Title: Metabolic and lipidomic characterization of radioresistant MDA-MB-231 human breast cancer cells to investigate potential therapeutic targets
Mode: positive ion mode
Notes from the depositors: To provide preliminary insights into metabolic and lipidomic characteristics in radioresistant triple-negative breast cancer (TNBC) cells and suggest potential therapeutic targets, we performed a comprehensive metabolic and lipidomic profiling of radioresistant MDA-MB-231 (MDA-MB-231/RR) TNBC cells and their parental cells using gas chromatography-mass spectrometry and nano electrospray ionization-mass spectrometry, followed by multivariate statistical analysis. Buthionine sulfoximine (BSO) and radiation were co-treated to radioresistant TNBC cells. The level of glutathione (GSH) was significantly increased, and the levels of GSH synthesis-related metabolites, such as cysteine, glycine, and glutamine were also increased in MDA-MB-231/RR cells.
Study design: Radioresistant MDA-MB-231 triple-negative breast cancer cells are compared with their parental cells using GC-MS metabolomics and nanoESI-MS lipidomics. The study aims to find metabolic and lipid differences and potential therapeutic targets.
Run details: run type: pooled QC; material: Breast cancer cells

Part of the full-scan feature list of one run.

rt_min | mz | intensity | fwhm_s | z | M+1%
1.64 | 785.1 | 2.5e4 | 2 | - | -
1.64 | 759.2 | 2.3e4 | 5 | - | -
1.64 | 744.4 | 1.7e4 | 10 | - | -
1.64 | 794.5 | 1.6e4 | 6 | - | -
1.64 | 685.3 | 1.5e4 | 1 | - | -
1.64 | 820.0 | 3.2e4 | 3 | - | -
1.64 | 789.6 | 2.7e4 | 5 | 1 | 61
1.64 | 627.0 | 2.1e4 | 6 | - | -
1.64 | 577.8 | 1.6e4 | 1 | - | -
1.65 | 895.6 | 2.8e4 | 3 | - | -
1.65 | 733.5 | 2.5e4 | 6 | - | -
1.65 | 703.4 | 2.2e4 | 6 | - | -
1.65 | 895.9 | 2.1e4 | 3 | - | -
1.65 | 809.5 | 1.8e4 | 12 | - | -
1.65 | 748.5 | 2.0e4 | 5 | 1 | 55
1.65 | 796.5 | 1.8e4 | 8 | - | -
1.65 | 623.4 | 1.6e4 | 18 | - | -
1.65 | 632.9 | 1.5e4 | 6 | - | -
1.65 | 1055.6 | 1.5e4 | 8 | - | -
1.65 | 894.2 | 1.5e4 | 2 | - | -
1.65 | 810.5 | 2.0e4 | 3 | - | -
1.65 | 606.8 | 1.5e4 | 7 | - | -
1.65 | 575.9 | 1.5e4 | 12 | - | -
1.65 | 784.6 | 3.0e4 | 8 | - | -
1.65 | 625.0 | 1.9e4 | 15 | - | -
1.65 | 797.0 | 1.8e4 | 2 | - | -
1.65 | 625.8 | 1.5e4 | 4 | - | -
1.65 | 586.2 | 1.5e4 | 5 | - | -
1.65 | 785.9 | 3.5e4 | 3 | - | -
1.65 | 532.1 | 2.7e4 | 5 | - | -
1.65 | 626.7 | 2.0e4 | 4 | - | -
1.65 | 576.6 | 1.9e4 | 2 | - | -
1.66 | 746.4 | 2.6e4 | 4 | 1 | 68
1.66 | 762.3 | 2.4e4 | 8 | - | -
1.66 | 817.3 | 2.1e4 | 1 | - | -
1.66 | 830.9 | 1.6e4 | 6 | - | -
1.66 | 1168.6 | 1.6e4 | 1 | - | -
1.66 | 776.8 | 1.6e4 | 3 | - | -
1.66 | 832.1 | 1.5e4 | 0 | - | -
1.66 | 780.3 | 1.5e4 | 2 | - | -
1.66 | 822.9 | 2.1e4 | 1 | - | -
1.66 | 774.9 | 1.8e4 | 3 | - | -
1.66 | 797.6 | 1.7e4 | 21 | - | -
1.66 | 1042.5 | 1.5e4 | 6 | 1 | 79
1.66 | 718.7 | 1.5e4 | 2 | - | -
1.66 | 600.7 | 1.5e4 | 1 | - | -
1.66 | 610.6 | 2.9e4 | 6 | - | -
1.66 | 804.6 | 2.5e4 | 2 | - | -
1.66 | 641.6 | 1.9e4 | 2 | - | -
1.66 | 782.9 | 1.8e4 | 4 | - | -
1.66 | 833.7 | 1.6e4 | 7 | - | -
1.66 | 609.0 | 2.5e4 | 6 | - | -
1.66 | 775.5 | 1.6e4 | 9 | - | -
1.67 | 986.4 | 2.0e4 | 4 | - | -
1.67 | 774.6 | 1.9e4 | 11 | - | -
1.67 | 833.3 | 1.6e4 | 5 | - | -
1.67 | 1034.9 | 1.6e4 | 8 | - | -
1.67 | 1056.1 | 1.5e4 | 4 | 1 | 64
1.67 | 576.3 | 2.1e4 | 10 | - | -
1.67 | 719.8 | 1.5e4 | 2 | - | -
1.67 | 804.3 | 3.5e4 | 2 | - | -
1.67 | 785.6 | 2.6e4 | 3 | - | -
1.67 | 790.0 | 2.4e4 | 6 | - | -
1.67 | 747.3 | 1.9e4 | 9 | - | -
1.67 | 823.2 | 1.7e4 | 2 | - | -
1.67 | 768.5 | 1.6e4 | 2 | - | -
1.67 | 1170.2 | 1.6e4 | 7 | - | -
1.67 | 640.8 | 1.5e4 | 9 | - | -
1.67 | 835.6 | 1.5e4 | 4 | 1 | 75
1.67 | 782.5 | 2.4e4 | 5 | - | -
1.67 | 1036.1 | 2.3e4 | 12 | - | -
1.67 | 985.2 | 2.1e4 | 1 | - | -
1.67 | 833.9 | 2.0e4 | 17 | - | -
1.67 | 763.4 | 1.5e4 | 5 | - | -
1.67 | 591.7 | 1.5e4 | 5 | - | -
1.67 | 624.9 | 2.4e4 | 1 | - | -
1.67 | 1070.2 | 1.6e4 | 5 | - | -
1.67 | 537.2 | 1.5e4 | 3 | - | -
1.67 | 984.4 | 1.5e4 | 4 | - | -
1.68 | 1168.3 | 1.7e4 | 8 | - | -
1.68 | 590.9 | 1.7e4 | 6 | - | -
1.68 | 1014.3 | 2.2e4 | 3 | 1 | 45
1.68 | 626.8 | 2.1e4 | 11 | - | -
1.68 | 794.3 | 1.7e4 | 11 | - | -
1.68 | 1044.1 | 1.6e4 | 7 | 1 | 63
1.68 | 943.9 | 1.5e4 | 9 | - | -
1.68 | 640.2 | 1.5e4 | 7 | - | -
1.68 | 522.3 | 1.5e4 | 3 | - | -
1.68 | 895.0 | 1.9e4 | 6 | - | -
1.68 | 834.4 | 1.8e4 | 17 | - | -
1.68 | 825.3 | 1.8e4 | 6 | - | -
1.68 | 508.7 | 1.7e4 | 2 | - | -
1.68 | 1168.0 | 1.7e4 | 4 | - | -
1.68 | 833.0 | 2.6e4 | 2 | - | -
1.68 | 790.7 | 1.7e4 | 1 | - | -
1.69 | 784.6 | 2.9e4 | 8 | - | -
1.69 | 592.1 | 2.0e4 | 3 | - | -
1.69 | 676.9 | 2.0e4 | 4 | - | -
1.69 | 826.0 | 1.6e4 | 11 | - | -
1.69 | 686.0 | 1.6e4 | 7 | - | -
1.69 | 959.8 | 1.6e4 | 2 | - | -
1.69 | 616.1 | 1.5e4 | 6 | - | -
1.69 | 1010.2 | 2.1e4 | 1 | - | -
1.69 | 896.4 | 1.9e4 | 11 | - | -
1.69 | 744.6 | 1.7e4 | 2 | - | -
1.69 | 824.5 | 1.6e4 | 4 | - | -
1.69 | 642.4 | 1.5e4 | 15 | - | -
1.69 | 1038.3 | 1.5e4 | 5 | - | -
1.69 | 820.7 | 2.3e4 | 9 | 1 | 76
1.69 | 791.2 | 1.8e4 | 3 | - | -
1.69 | 985.3 | 2.2e4 | 9 | - | -
1.69 | 1035.7 | 2.0e4 | 1 | - | -
1.69 | 834.5 | 1.7e4 | 18 | - | -
1.69 | 718.9 | 1.6e4 | 1 | - | -
1.69 | 832.5 | 2.0e4 | 5 | - | -
1.69 | 833.4 | 1.9e4 | 2 | - | -
1.69 | 564.4 | 1.7e4 | 2 | - | -
1.69 | 769.6 | 1.6e4 | 5 | - | -
1.69 | 585.3 | 1.6e4 | 4 | - | -
1.70 | 820.3 | 3.3e4 | 3 | 1 | 61
1.70 | 532.2 | 2.6e4 | 6 | 1 | 46
1.70 | 774.5 | 1.9e4 | 7 | - | -
1.70 | 808.6 | 1.8e4 | 7 | - | -
1.70 | 735.5 | 1.7e4 | 2 | - | -
1.70 | 843.2 | 1.7e4 | 1 | - | -
1.70 | 1040.1 | 1.6e4 | 2 | - | -
1.70 | 680.0 | 1.5e4 | 7 | - | -
1.70 | 563.0 | 3.4e4 | 6 | 1 | 48
1.70 | 790.7 | 1.6e4 | 6 | - | -
1.70 | 768.7 | 1.5e4 | 2 | - | -
1.70 | 759.5 | 2.4e4 | 3 | - | -
1.70 | 794.4 | 1.7e4 | 5 | - | -
1.70 | 1055.2 | 1.5e4 | 3 | 1 | 99
1.70 | 783.5 | 2.1e4 | 12 | - | -
1.70 | 1071.3 | 1.5e4 | 1 | 1 | 85
1.70 | 594.8 | 3.3e4 | 10 | - | -
1.70 | 734.4 | 2.8e4 | 5 | - | -
1.70 | 895.7 | 2.7e4 | 6 | 1 | 53
1.70 | 834.9 | 2.3e4 | 4 | - | -
1.70 | 768.4 | 2.2e4 | 3 | 1 | 65
1.70 | 718.4 | 2.1e4 | 8 | - | -
1.70 | 814.5 | 2.0e4 | 8 | - | -
1.70 | 616.8 | 1.8e4 | 13 | 1 | 55
1.70 | 773.2 | 1.5e4 | 7 | - | -
1.71 | 564.2 | 2.3e4 | 11 | - | -
1.71 | 612.0 | 2.3e4 | 9 | - | -
1.71 | 592.4 | 2.1e4 | 5 | - | -
1.71 | 584.9 | 1.9e4 | 7 | - | -
1.71 | 562.7 | 1.9e4 | 1 | - | -
1.71 | 706.5 | 1.8e4 | 5 | - | -
1.71 | 598.3 | 1.7e4 | 21 | - | -
1.71 | 782.5 | 2.9e4 | 2 | - | -
1.71 | 746.5 | 2.7e4 | 5 | - | -
1.71 | 832.7 | 2.3e4 | 8 | - | -
1.71 | 824.9 | 2.1e4 | 10 | 1 | 52
1.71 | 815.9 | 2.0e4 | 3 | - | -
1.71 | 822.6 | 2.0e4 | 6 | - | -
1.71 | 577.3 | 1.8e4 | 9 | - | -
1.71 | 1008.4 | 1.6e4 | 1 | - | -
1.71 | 643.1 | 1.7e4 | 7 | - | -
1.71 | 812.5 | 1.5e4 | 5 | - | -
1.71 | 784.5 | 2.8e4 | 2 | - | -
1.71 | 795.6 | 2.2e4 | 2 | - | -
1.71 | 748.6 | 1.8e4 | 6 | - | -
1.71 | 783.1 | 1.8e4 | 1 | - | -
1.71 | 811.5 | 1.7e4 | 4 | - | -
1.71 | 614.7 | 1.5e4 | 4 | - | -
1.71 | 1033.6 | 1.5e4 | 15 | - | -
1.72 | 746.6 | 2.5e4 | 1 | - | -
1.72 | 610.8 | 2.4e4 | 1 | - | -
1.72 | 577.0 | 2.0e4 | 8 | - | -
1.72 | 721.3 | 1.9e4 | 6 | - | -
1.72 | 819.7 | 3.4e4 | 4 | - | -
1.72 | 563.4 | 2.3e4 | 1 | - | -
1.72 | 684.2 | 2.1e4 | 7 | - | -
1.72 | 612.8 | 2.0e4 | 12 | - | -
1.72 | 1040.2 | 1.6e4 | 4 | - | -
1.72 | 562.4 | 1.5e4 | 2 | - | -
1.72 | 808.7 | 1.5e4 | 1 | - | -
1.72 | 578.7 | 3.3e4 | 8 | - | -
1.72 | 816.7 | 3.1e4 | 8 | - | -
1.72 | 594.2 | 2.6e4 | 1 | - | -
1.72 | 759.3 | 2.5e4 | 8 | - | -
1.72 | 1036.3 | 2.1e4 | 9 | - | -
1.72 | 790.5 | 1.7e4 | 4 | 1 | 68
1.72 | 766.2 | 1.7e4 | 3 | - | -
1.72 | 816.4 | 2.3e4 | 10 | - | -
1.72 | 532.1 | 2.2e4 | 1 | - | -
1.72 | 752.3 | 1.5e4 | 7 | - | -
1.73 | 785.8 | 3.4e4 | 4 | - | -
1.73 | 806.5 | 2.1e4 | 5 | 1 | 51
1.73 | 1168.3 | 2.0e4 | 8 | 1 | 76
1.73 | 814.5 | 1.9e4 | 2 | - | -
1.73 | 1028.4 | 1.6e4 | 2 | - | -
1.73 | 806.3 | 1.5e4 | 14 | 1 | 72
1.73 | 563.2 | 3.4e4 | 8 | - | -
1.73 | 762.5 | 3.2e4 | 5 | - | -
1.73 | 1009.4 | 3.1e4 | 9 | - | -
1.73 | 703.4 | 1.8e4 | 8 | - | -
1.73 | 747.5 | 1.8e4 | 7 | - | -
1.73 | 641.3 | 1.6e4 | 5 | - | -
1.73 | 608.9 | 2.8e4 | 7 | - | -
1.73 | 759.5 | 2.6e4 | 7 | - | -
1.73 | 744.3 | 1.9e4 | 7 | 1 | 48
1.73 | 986.4 | 1.8e4 | 7 | 1 | 64
1.73 | 828.6 | 1.7e4 | 6 | - | -
1.73 | 821.2 | 1.7e4 | 3 | - | -
1.73 | 624.9 | 2.4e4 | 5 | - | -
1.73 | 747.5 | 2.1e4 | 7 | - | -
1.73 | 590.6 | 2.0e4 | 3 | - | -
1.73 | 808.7 | 1.9e4 | 3 | - | -
1.73 | 894.6 | 1.7e4 | 5 | - | -
1.73 | 824.0 | 1.7e4 | 5 | - | -
1.73 | 1036.9 | 1.6e4 | 5 | 1 | 73
1.73 | 706.5 | 2.2e4 | 7 | - | -
1.73 | 1037.5 | 1.8e4 | 3 | - | -
1.73 | 822.3 | 1.8e4 | 12 | - | -
1.73 | 831.6 | 1.5e4 | 12 | - | -
1.74 | 896.4 | 2.2e4 | 11 | - | -
1.74 | 595.3 | 2.1e4 | 3 | - | -
1.74 | 612.9 | 1.9e4 | 11 | - | -
1.74 | 595.0 | 3.4e4 | 6 | - | -
1.74 | 610.1 | 2.9e4 | 6 | - | -
1.74 | 782.5 | 2.3e4 | 6 | - | -
1.74 | 810.5 | 2.2e4 | 12 | - | -
1.74 | 1034.2 | 1.6e4 | 11 | - | -
1.74 | 622.6 | 1.6e4 | 6 | - | -
1.74 | 684.9 | 1.5e4 | 2 | - | -
1.74 | 585.3 | 1.9e4 | 2 | - | -
1.74 | 627.1 | 1.7e4 | 1 | - | -
1.74 | 1056.2 | 1.6e4 | 1 | 1 | 69
1.74 | 705.4 | 1.5e4 | 7 | - | -
1.74 | 796.6 | 2.2e4 | 2 | - | -
1.74 | 824.8 | 1.8e4 | 8 | - | -
1.74 | 1083.9 | 1.7e4 | 2 | - | -
1.74 | 896.6 | 1.6e4 | 1 | - | -
1.74 | 613.2 | 1.6e4 | 2 | - | -
1.75 | 615.0 | 2.1e4 | 3 | - | -
1.75 | 594.6 | 3.1e4 | 4 | - | -
1.75 | 746.4 | 2.5e4 | 4 | - | -
1.75 | 791.4 | 1.8e4 | 4 | - | -
1.75 | 1013.7 | 3.2e4 | 1 | - | -
1.75 | 733.5 | 2.6e4 | 8 | - | -
1.75 | 734.5 | 2.4e4 | 5 | - | -
1.75 | 808.3 | 1.9e4 | 2 | - | -
1.75 | 522.6 | 1.8e4 | 8 | - | -
1.75 | 610.9 | 2.9e4 | 3 | - | -
1.75 | 718.7 | 1.8e4 | 3 | - | -
1.75 | 591.9 | 1.7e4 | 10 | - | -
1.75 | 832.1 | 1.6e4 | 6 | - | -
1.75 | 596.2 | 1.5e4 | 3 | - | -
1.75 | 748.1 | 1.5e4 | 4 | - | -
1.76 | 761.2 | 3.3e4 | 1 | - | -
1.76 | 578.6 | 3.2e4 | 10 | - | -
1.76 | 815.3 | 2.3e4 | 6 | - | -
1.76 | 833.7 | 1.9e4 | 8 | - | -
1.76 | 1039.4 | 1.5e4 | 5 | - | -
1.76 | 564.2 | 2.4e4 | 4 | - | -
1.76 | 585.1 | 2.1e4 | 7 | 1 | 61
1.76 | 808.3 | 2.0e4 | 7 | - | -
1.76 | 822.0 | 1.7e4 | 5 | - | -
1.76 | 784.2 | 1.6e4 | 1 | - | -
1.76 | 983.3 | 1.5e4 | 2 | - | -
1.76 | 1033.5 | 1.7e4 | 5 | - | -
1.76 | 1032.6 | 1.5e4 | 6 | - | -
1.76 | 610.5 | 3.5e4 | 8 | - | -
1.76 | 608.2 | 2.0e4 | 5 | - | -
1.76 | 776.2 | 1.7e4 | 7 | - | -
1.76 | 790.3 | 2.2e4 | 5 | - | -
1.76 | 814.9 | 2.2e4 | 11 | - | -
1.76 | 805.2 | 2.1e4 | 8 | - | -
1.76 | 831.8 | 1.9e4 | 8 | - | -
1.76 | 826.0 | 1.9e4 | 7 | - | -
1.76 | 1040.4 | 1.8e4 | 6 | - | -
1.76 | 748.2 | 1.7e4 | 6 | - | -
1.76 | 826.1 | 1.5e4 | 4 | - | -
1.76 | 730.5 | 1.5e4 | 3 | - | -
1.76 | 823.4 | 1.5e4 | 2 | - | -
1.77 | 895.4 | 2.3e4 | 5 | - | -
1.77 | 1169.4 | 2.0e4 | 7 | - | -
1.77 | 984.9 | 1.5e4 | 1 | - | -
1.77 | 835.2 | 1.5e4 | 6 | - | -
1.77 | 768.4 | 2.4e4 | 5 | - | -
1.77 | 812.3 | 1.9e4 | 5 | 1 | 78
1.77 | 685.2 | 1.8e4 | 1 | - | -
1.77 | 823.5 | 1.7e4 | 13 | - | -
1.77 | 790.8 | 1.7e4 | 4 | - | -
1.77 | 639.9 | 1.6e4 | 3 | - | -
1.77 | 830.6 | 1.9e4 | 3 | - | -
1.77 | 581.2 | 1.7e4 | 2 | - | -
1.77 | 685.1 | 1.7e4 | 6 | - | -
1.77 | 1015.0 | 1.5e4 | 6 | 1 | 75
1.77 | 816.9 | 2.5e4 | 5 | - | -
1.77 | 774.6 | 2.1e4 | 11 | - | -
1.77 | 508.5 | 1.8e4 | 2 | - | -
1.77 | 612.0 | 1.6e4 | 3 | - | -
1.77 | 794.2 | 1.6e4 | 8 | - | -
1.78 | 563.4 | 2.4e4 | 2 | - | -
1.78 | 814.4 | 1.5e4 | 4 | - | -
1.78 | 811.9 | 1.6e4 | 2 | - | -
1.78 | 944.0 | 1.6e4 | 1 | 1 | 64
1.78 | 533.1 | 1.5e4 | 5 | - | -
1.78 | 635.0 | 1.5e4 | 2 | - | -
1.78 | 800.1 | 3.2e4 | 3 | - | -
1.78 | 785.3 | 2.9e4 | 6 | - | -
1.78 | 720.6 | 2.3e4 | 1 | - | -
1.78 | 1037.5 | 1.7e4 | 15 | - | -
1.78 | 1168.0 | 1.7e4 | 4 | - | -
1.78 | 778.2 | 1.6e4 | 10 | - | -
1.78 | 1044.7 | 1.6e4 | 9 | - | -
1.78 | 792.5 | 1.5e4 | 6 | - | -
1.78 | 895.5 | 2.7e4 | 7 | - | -
1.78 | 820.5 | 2.4e4 | 2 | - | -
1.78 | 1035.2 | 2.2e4 | 7 | - | -
1.78 | 817.3 | 1.8e4 | 1 | - | -
1.78 | 764.2 | 1.6e4 | 3 | - | -
1.78 | 768.7 | 1.5e4 | 1 | - | -
1.78 | 734.7 | 2.2e4 | 3 | - | -
1.78 | 817.7 | 2.2e4 | 4 | - | -
1.78 | 985.3 | 1.9e4 | 7 | - | -
1.78 | 630.6 | 1.7e4 | 4 | - | -
1.78 | 836.2 | 1.6e4 | 12 | - | -
1.79 | 772.3 | 1.7e4 | 1 | - | -
1.79 | 630.9 | 1.5e4 | 6 | - | -
1.79 | 758.1 | 2.7e4 | 6 | - | -
1.79 | 821.4 | 1.9e4 | 3 | - | -
1.79 | 796.0 | 1.9e4 | 3 | - | -
1.79 | 598.5 | 1.8e4 | 6 | - | -
1.79 | 720.4 | 3.4e4 | 6 | - | -
1.79 | 1036.4 | 2.5e4 | 6 | - | -
1.79 | 718.4 | 2.2e4 | 8 | - | -
1.79 | 614.9 | 1.9e4 | 5 | - | -
1.79 | 625.2 | 1.8e4 | 4 | - | -
1.79 | 706.7 | 1.6e4 | 2 | - | -
1.79 | 1027.1 | 1.6e4 | 1 | 1 | 94
1.79 | 813.2 | 1.6e4 | 4 | - | -
1.79 | 734.5 | 2.6e4 | 5 | - | -
1.79 | 591.4 | 1.6e4 | 1 | - | -
1.79 | 719.8 | 1.5e4 | 2 | - | -
1.80 | 746.5 | 2.5e4 | 5 | 1 | 63
1.80 | 703.5 | 2.1e4 | 9 | - | -
1.80 | 626.9 | 1.9e4 | 11 | - | -
1.80 | 614.1 | 1.8e4 | 6 | - | -
1.80 | 809.6 | 1.7e4 | 4 | - | -
1.80 | 624.9 | 1.7e4 | 7 | - | -
1.80 | 799.6 | 2.6e4 | 6 | - | -
1.80 | 592.4 | 2.1e4 | 8 | - | -
1.80 | 595.9 | 2.1e4 | 8 | - | -
1.80 | 768.4 | 1.9e4 | 4 | - | -
1.80 | 703.7 | 1.7e4 | 1 | - | -
1.80 | 830.9 | 1.7e4 | 6 | - | -
1.80 | 835.0 | 1.6e4 | 6 | - | -
1.80 | 626.0 | 1.5e4 | 8 | - | -
1.80 | 590.8 | 1.5e4 | 7 | - | -
1.80 | 784.7 | 3.0e4 | 10 | - | -
1.80 | 532.1 | 2.2e4 | 4 | - | -
1.80 | 832.8 | 2.0e4 | 11 | - | -
1.80 | 579.4 | 2.3e4 | 4 | - | -
1.80 | 685.0 | 1.8e4 | 4 | - | -
1.80 | 1069.8 | 1.5e4 | 2 | 1 | 75
1.81 | 595.3 | 2.2e4 | 6 | - | -
1.81 | 641.1 | 1.9e4 | 6 | - | -
1.81 | 1034.9 | 1.8e4 | 6 | - | -
1.81 | 622.4 | 1.5e4 | 4 | - | -
1.81 | 790.5 | 2.2e4 | 6 | - | -
1.81 | 508.7 | 2.0e4 | 9 | - | -
1.81 | 770.5 | 1.8e4 | 3 | - | -
1.81 | 832.2 | 1.7e4 | 3 | - | -
1.81 | 777.0 | 1.5e4 | 7 | - | -
1.81 | 785.6 | 3.1e4 | 5 | - | -
1.81 | 782.6 | 2.2e4 | 7 | - | -
1.81 | 815.2 | 2.1e4 | 13 | - | -
1.81 | 798.9 | 2.1e4 | 7 | - | -
1.81 | 564.1 | 1.9e4 | 10 | - | -
1.81 | 593.7 | 1.8e4 | 5 | - | -
1.81 | 796.9 | 1.6e4 | 1 | - | -
1.81 | 758.7 | 2.8e4 | 9 | - | -
1.81 | 759.5 | 2.7e4 | 10 | - | -
1.81 | 593.0 | 2.2e4 | 17 | - | -
1.81 | 734.2 | 1.8e4 | 1 | - | -
1.81 | 960.7 | 1.8e4 | 1 | - | -
1.81 | 797.8 | 1.6e4 | 13 | - | -
1.81 | 796.7 | 1.5e4 | 5 | - | -
1.81 | 821.8 | 2.3e4 | 1 | - | -
1.81 | 585.1 | 2.0e4 | 5 | - | -
1.81 | 579.9 | 1.7e4 | 8 | - | -
1.82 | 748.5 | 2.0e4 | 9 | - | -
1.82 | 599.9 | 1.5e4 | 2 | - | -
1.82 | 895.1 | 2.3e4 | 5 | - | -
1.82 | 684.2 | 2.2e4 | 1 | - | -
1.82 | 598.7 | 1.7e4 | 5 | - | -
1.82 | 580.6 | 1.7e4 | 3 | - | -
1.82 | 822.3 | 1.7e4 | 9 | - | -
1.82 | 720.4 | 3.4e4 | 3 | 1 | 64
1.82 | 808.6 | 1.8e4 | 2 | - | -
1.82 | 1072.9 | 1.5e4 | 1 | - | -
1.82 | 590.9 | 1.5e4 | 2 | - | -
1.82 | 1014.3 | 2.5e4 | 10 | - | -
1.82 | 592.2 | 1.7e4 | 1 | - | -
1.82 | 806.3 | 1.5e4 | 6 | 1 | 79
